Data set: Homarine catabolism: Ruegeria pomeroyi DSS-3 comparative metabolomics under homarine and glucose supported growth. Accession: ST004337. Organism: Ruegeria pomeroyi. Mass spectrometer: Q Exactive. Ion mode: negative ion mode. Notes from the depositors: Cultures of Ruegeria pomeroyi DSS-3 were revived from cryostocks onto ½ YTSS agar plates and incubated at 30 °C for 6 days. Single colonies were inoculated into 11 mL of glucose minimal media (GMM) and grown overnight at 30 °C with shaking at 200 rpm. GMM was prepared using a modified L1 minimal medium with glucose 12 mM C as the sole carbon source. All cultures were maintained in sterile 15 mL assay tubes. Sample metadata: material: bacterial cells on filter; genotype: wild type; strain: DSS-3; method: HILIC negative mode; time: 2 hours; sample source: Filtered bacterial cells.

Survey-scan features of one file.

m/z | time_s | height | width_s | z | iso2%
129.060 | 423 | 3.5e4 | 8 | - | -
146.081 | 424 | 4.5e4 | 19 | - | -
117.091 | 425 | 3.8e4 | 22 | - | -
234.932 | 427 | 4.9e4 | 62 | - | -
156.996 | 428 | 6.6e4 | 12 | - | -
159.077 | 429 | 1.4e5 | 40 | - | -
117.018 | 430 | 4.1e4 | 17 | - | -
188.939 | 432 | 4.0e4 | 77 | - | -
146.024 | 432 | 4.0e4 | 83 | - | -
130.086 | 433 | 1.1e5 | 19 | - | -
76.987 | 435 | 3.6e4 | 8 | - | -
133.040 | 436 | 4.2e4 | 9 | - | -
119.060 | 437 | 4.7e4 | 6 | - | -
200.094 | 437 | 4.7e4 | 11 | - | -
162.078 | 437 | 4.5e4 | 10 | - | -
184.062 | 437 | 4.3e4 | 23 | - | -
216.088 | 437 | 3.5e4 | 21 | - | -
191.093 | 437 | 3.5e4 | 10 | - | -
94.029 | 437 | 3.4e4 | 15 | - | -
122.966 | 438 | 4.7e4 | 91 | - | -
135.030 | 438 | 3.6e4 | 18 | - | -
162.959 | 441 | 4.3e4 | 89 | - | -
248.080 | 441 | 4.1e4 | 9 | - | -
126.997 | 443 | 2.5e5 | 10 | - | -
94.003 | 443 | 3.7e4 | 14 | - | -
214.081 | 444 | 6.4e4 | 8 | - | -
115.033 | 446 | 6.2e4 | 13 | - | -
61.016 | 447 | 5.5e4 | 8 | - | -
119.034 | 447 | 4.1e4 | 34 | - | -
336.899 | 450 | 3.4e4 | 52 | - | -
122.035 | 451 | 1.3e5 | 7 | - | -
135.067 | 451 | 1.1e5 | 4 | - | -
160.051 | 451 | 5.1e4 | 13 | - | -
98.035 | 451 | 4.7e4 | 13 | - | -
188.057 | 451 | 3.9e4 | 11 | - | -
146.965 | 452 | 6.8e4 | 27 | - | -
120.019 | 452 | 3.6e4 | 11 | - | -
233.924 | 453 | 7.0e4 | 44 | - | -
178.061 | 453 | 3.5e4 | 18 | - | -
256.086 | 455 | 1.2e5 | 38 | - | -
